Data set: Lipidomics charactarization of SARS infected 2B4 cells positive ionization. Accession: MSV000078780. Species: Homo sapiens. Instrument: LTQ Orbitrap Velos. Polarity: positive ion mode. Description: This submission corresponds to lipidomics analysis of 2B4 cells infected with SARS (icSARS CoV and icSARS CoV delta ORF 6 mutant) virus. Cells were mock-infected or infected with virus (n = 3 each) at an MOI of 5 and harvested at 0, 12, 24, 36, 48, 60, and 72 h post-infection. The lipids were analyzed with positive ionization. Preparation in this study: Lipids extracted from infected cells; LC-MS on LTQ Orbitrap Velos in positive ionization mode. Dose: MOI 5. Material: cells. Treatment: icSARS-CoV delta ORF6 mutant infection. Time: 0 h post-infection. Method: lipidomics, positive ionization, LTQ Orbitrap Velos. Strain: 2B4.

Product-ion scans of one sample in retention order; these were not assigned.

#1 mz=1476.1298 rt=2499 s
m/z 692.5779 | 20.8; 704.5847 | 3.0; 706.6379 | 2.2; 716.5920 | 6.6; 717.6681 | 6.2; 718.6189 | 100.0; 732.7037 | 24.6; 733.6038 | 3.4; 734.6624 | 5.9; 742.5913 | 7.1; 743.6709 | 2.5; 744.7039 | 17.7; 746.6659 | 3.2; 758.5857 | 73.4; 759.5800 | 6.6; 760.5762 | 9.6; 769.7294 | 4.0; 772.6735 | 13.8; 784.6212 | 17.2; 798.7166 | 3.2; 901.7847 | 2.1; 941.6859 | 9.2; 967.7324 | 3.0; 1417.1956 | 10.2

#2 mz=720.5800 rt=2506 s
m/z 184.0524 | 100.0; 185.0465 | 23.5; 186.0734 | 10.1

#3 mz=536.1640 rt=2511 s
m/z 149.0445 | 44.4; 167.0550 | 14.8; 221.0838 | 9.8; 223.0630 | 9.6; 225.0424 | 3.1; 239.0943 | 6.0; 281.0505 | 59.4; 299.0610 | 100.0; 326.9651 | 3.1; 341.0167 | 7.6; 344.9756 | 24.4; 355.0682 | 2.3; 359.0274 | 14.3; 415.0354 | 33.6; 479.2701 | 7.2; 480.2738 | 2.5

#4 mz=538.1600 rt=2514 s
m/z 91.0572 | 3.4; 149.0445 | 66.4; 150.0430 | 6.2; 151.0414 | 17.6; 167.0551 | 26.0; 169.0513 | 5.8; 169.0842 | 2.4; 173.2245 | 2.9; 197.7924 | 3.0; 221.0832 | 6.5; 223.0658 | 7.4; 224.0627 | 2.8; 225.0534 | 3.6; 227.0374 | 3.6; 239.0941 | 6.3; 241.0927 | 3.2; 281.0505 | 52.6; 281.7567 | 2.6; 282.0511 | 22.4; 283.0478 | 58.4; 299.0611 | 88.1; 300.0618 | 35.7; 301.0584 | 100.0; 343.0154 | 8.8; 344.9740 | 13.3; 345.9774 | 7.8; 346.9727 | 34.0; 359.0287 | 7.2; 360.0260 | 5.0; 361.0257 | 19.9; 415.0393 | 4.7; 416.0343 | 7.0; 417.0329 | 62.9; 429.4808 | 2.5; 481.2772 | 4.8; 528.4106 | 2.9

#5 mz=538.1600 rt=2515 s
m/z 281.0259 | 8.9; 282.0385 | 4.7; 283.0453 | 12.1; 504.0586 | 2.4; 505.1273 | 39.3; 520.2819 | 10.2; 521.1485 | 100.0

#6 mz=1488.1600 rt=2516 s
m/z 692.6412 | 4.1; 693.5824 | 4.5; 704.6169 | 2.6; 716.6627 | 8.7; 718.6051 | 53.8; 719.6399 | 81.1; 720.6136 | 57.7; 732.7373 | 6.7; 733.7032 | 13.2; 734.6797 | 7.1; 742.6018 | 20.7; 743.6416 | 4.9; 744.7184 | 16.5; 745.6918 | 6.8; 746.6110 | 25.9; 756.7129 | 2.2; 758.7891 | 4.2; 760.6946 | 2.3; 768.6428 | 59.0; 769.6298 | 100.0; 770.7079 | 59.9; 772.7387 | 9.5; 782.6874 | 13.3; 783.7073 | 14.3; 784.7306 | 12.0; 794.6879 | 4.1; 795.6542 | 4.8; 796.7794 | 6.7; 901.9164 | 2.7; 902.7748 | 2.5; 903.7013 | 2.9; 951.7189 | 2.5; 952.7435 | 9.1; 953.7917 | 6.1; 1429.1349 | 17.0

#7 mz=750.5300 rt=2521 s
m/z 361.2833 | 3.7; 364.2674 | 44.5; 365.2651 | 48.2; 366.2635 | 24.6; 385.2730 | 9.7; 386.2790 | 19.9; 387.2900 | 19.0; 390.2870 | 15.6; 609.5684 | 100.0; 610.2150 | 2.9; 732.5793 | 19.7

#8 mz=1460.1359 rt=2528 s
m/z 692.6506 | 38.6; 706.7190 | 4.2; 716.7114 | 3.2; 717.7752 | 2.6; 718.6562 | 100.0; 719.4667 | 2.9; 732.6566 | 9.5; 742.6692 | 67.1; 743.5850 | 3.5; 744.7255 | 6.9; 756.7295 | 10.7; 768.6703 | 44.0; 769.7095 | 3.9; 770.6729 | 2.4; 782.7522 | 5.5; 901.7700 | 4.6; 925.8185 | 8.1; 951.6814 | 3.2; 1401.2946 | 7.2

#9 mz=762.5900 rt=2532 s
m/z 184.0256 | 100.0; 185.0036 | 28.7; 186.0280 | 10.8; 378.2805 | 2.6; 404.3122 | 4.4; 577.6306 | 3.2; 621.6129 | 2.4; 744.6377 | 2.2

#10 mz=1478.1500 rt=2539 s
m/z 717.7178 | 2.6; 718.6195 | 100.0; 719.5854 | 6.1; 720.5858 | 2.3; 732.6218 | 11.8; 734.6467 | 6.9; 743.6859 | 2.1; 744.6254 | 11.7; 746.7023 | 2.1; 758.5499 | 3.3; 759.5845 | 3.3; 760.6198 | 68.7; 761.6158 | 2.9; 774.6495 | 12.2; 901.7262 | 3.0; 943.6925 | 11.1; 1419.1727 | 5.7

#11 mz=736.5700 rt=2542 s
m/z 184.0730 | 100.0; 185.0766 | 25.9; 186.0774 | 10.7

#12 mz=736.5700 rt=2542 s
m/z 184.0304 | 100.0; 185.0270 | 28.6; 186.0148 | 11.5; 359.2587 | 14.9; 376.3224 | 2.0; 378.2659 | 50.5; 718.5685 | 9.6
